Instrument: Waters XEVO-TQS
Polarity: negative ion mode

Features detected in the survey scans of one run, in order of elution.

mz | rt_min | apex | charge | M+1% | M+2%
135.655 | 13.55 | 3.2e6 | - | - | -
197.052 | 13.55 | 2.7e6 | - | - | -
338.725 | 13.55 | 2.7e6 | - | - | -
421.368 | 13.55 | 1.8e6 | - | - | -
232.967 | 13.55 | 1.7e6 | - | - | -
240.842 | 13.55 | 1.7e6 | - | - | -
279.125 | 13.55 | 1.6e6 | - | - | -
118.625 | 13.59 | 3.3e6 | - | - | -
311.070 | 13.59 | 2.8e6 | - | - | -
264.977 | 13.59 | 2.4e6 | - | - | -
374.829 | 13.59 | 2.2e6 | - | - | -
499.079 | 13.59 | 1.7e6 | - | - | -
176.566 | 13.63 | 2.2e6 | - | - | -
352.744 | 13.63 | 2.0e6 | - | - | -
200.445 | 13.63 | 1.9e6 | - | - | -
177.014 | 13.68 | 2.9e6 | - | - | -
253.069 | 13.68 | 2.5e6 | - | - | -
498.695 | 13.72 | 4.3e6 | - | - | -
399.155 | 13.72 | 3.0e6 | - | - | -
398.707 | 13.72 | 2.8e6 | - | - | -
192.891 | 13.72 | 2.5e6 | - | - | -
256.783 | 13.72 | 2.1e6 | - | - | -
353.128 | 13.72 | 2.0e6 | - | - | -
397.042 | 13.72 | 1.9e6 | - | - | -
158.768 | 13.72 | 1.7e6 | - | - | -
198.909 | 13.72 | 1.5e6 | - | - | -
156.783 | 13.77 | 5.0e6 | - | - | -
380.847 | 13.77 | 3.0e6 | - | - | -
237.193 | 13.77 | 2.6e6 | - | - | -
264.849 | 13.77 | 2.6e6 | - | - | -
498.311 | 13.77 | 2.0e6 | - | - | -
201.406 | 13.77 | 1.9e6 | - | - | -
218.179 | 13.77 | 1.6e6 | - | - | -
353.000 | 13.81 | 1.7e6 | - | - | -
257.039 | 13.81 | 1.6e6 | - | - | -
311.198 | 13.81 | 1.6e6 | - | - | -
236.489 | 13.81 | 1.5e6 | - | - | -
236.745 | 13.85 | 3.7e6 | - | - | -
325.089 | 13.85 | 3.6e6 | - | - | -
420.855 | 13.85 | 3.0e6 | - | - | -
299.162 | 13.90 | 2.8e6 | - | - | -
283.798 | 13.90 | 2.5e6 | - | - | -
632.220 | 13.90 | 2.2e6 | - | - | -
420.791 | 13.90 | 2.0e6 | - | - | -
232.839 | 13.90 | 1.6e6 | - | - | -
338.597 | 13.90 | 1.6e6 | - | - | -
197.052 | 13.94 | 2.9e6 | - | - | -
147.179 | 13.94 | 2.6e6 | - | - | -
192.635 | 13.94 | 2.5e6 | - | - | -
398.771 | 13.94 | 2.4e6 | - | - | -
146.539 | 13.94 | 2.1e6 | - | - | -
199.101 | 13.94 | 1.9e6 | - | - | -
232.967 | 13.94 | 1.7e6 | - | - | -
498.823 | 13.98 | 3.8e6 | - | - | -
176.694 | 13.98 | 2.1e6 | - | - | -
338.661 | 13.98 | 2.1e6 | - | - | -
219.779 | 13.98 | 1.7e6 | - | - | -
193.083 | 13.98 | 1.6e6 | - | - | -
498.503 | 14.03 | 2.4e6 | - | - | -
338.981 | 14.03 | 2.3e6 | - | - | -
292.825 | 14.07 | 1.8e6 | - | - | -
151.405 | 14.12 | 2.5e6 | - | - | -
255.822 | 14.16 | 3.0e6 | - | - | -
479.555 | 14.16 | 2.3e6 | - | - | -
253.261 | 14.16 | 2.3e6 | - | - | -
232.903 | 14.16 | 2.3e6 | - | - | -
220.804 | 14.16 | 2.2e6 | - | - | -
498.375 | 14.16 | 1.9e6 | - | - | -
338.853 | 14.20 | 3.5e6 | - | - | -
256.655 | 14.20 | 2.7e6 | - | - | -
236.617 | 14.20 | 2.5e6 | - | - | -
338.725 | 14.20 | 2.0e6 | - | - | -
256.590 | 14.25 | 2.9e6 | - | - | -
150.445 | 14.25 | 2.6e6 | - | - | -
196.668 | 14.25 | 2.4e6 | - | - | -
240.906 | 14.25 | 2.4e6 | - | - | -
252.877 | 14.25 | 2.0e6 | - | - | -
135.655 | 14.25 | 1.6e6 | - | - | -
397.042 | 14.25 | 1.6e6 | - | - | -
146.987 | 14.29 | 2.8e6 | - | - | -
252.813 | 14.29 | 2.4e6 | - | - | -
479.683 | 14.29 | 1.6e6 | - | - | -
421.111 | 14.34 | 2.5e6 | - | - | -
311.133 | 14.34 | 2.3e6 | - | - | -
170.868 | 14.34 | 2.0e6 | - | - | -
451.518 | 14.38 | 2.8e6 | - | - | -
175.285 | 14.38 | 2.8e6 | - | - | -
499.015 | 14.38 | 2.7e6 | - | - | -
202.942 | 14.38 | 2.3e6 | - | - | -
339.237 | 14.38 | 2.0e6 | - | - | -
218.179 | 14.42 | 3.1e6 | - | - | -
94.552 | 14.42 | 2.3e6 | - | - | -
169.075 | 14.42 | 2.3e6 | - | - | -
136.040 | 14.42 | 2.2e6 | - | - | -
380.847 | 14.42 | 2.1e6 | - | - | -
237.065 | 14.47 | 3.4e6 | - | - | -
420.983 | 14.47 | 2.9e6 | - | - | -
284.502 | 14.47 | 2.7e6 | - | - | -
77.073 | 14.47 | 2.2e6 | - | - | -
76.625 | 14.47 | 2.2e6 | - | - | -
201.790 | 14.47 | 1.8e6 | - | - | -
256.911 | 14.47 | 1.7e6 | - | - | -
76.689 | 14.51 | 2.3e6 | - | - | -
154.478 | 14.51 | 2.0e6 | - | - | -
197.180 | 14.51 | 1.9e6 | - | - | -
264.657 | 14.56 | 3.1e6 | - | - | -
264.913 | 14.56 | 2.4e6 | - | - | -
154.542 | 14.56 | 2.1e6 | - | - | -
233.031 | 14.56 | 1.9e6 | - | - | -
196.988 | 14.60 | 2.9e6 | - | - | -
197.244 | 14.60 | 2.4e6 | - | - | -
158.511 | 14.60 | 1.9e6 | - | - | -
146.475 | 14.60 | 1.8e6 | - | - | -
282.582 | 14.64 | 2.5e6 | - | - | -
325.217 | 14.64 | 2.2e6 | - | - | -
374.829 | 14.64 | 2.2e6 | - | - | -
283.798 | 14.64 | 2.2e6 | - | - | -
156.591 | 14.64 | 1.8e6 | - | - | -
170.804 | 14.69 | 2.0e6 | - | - | -
201.982 | 14.69 | 1.8e6 | - | - | -
284.310 | 14.73 | 3.0e6 | - | - | -
264.785 | 14.73 | 1.9e6 | - | - | -
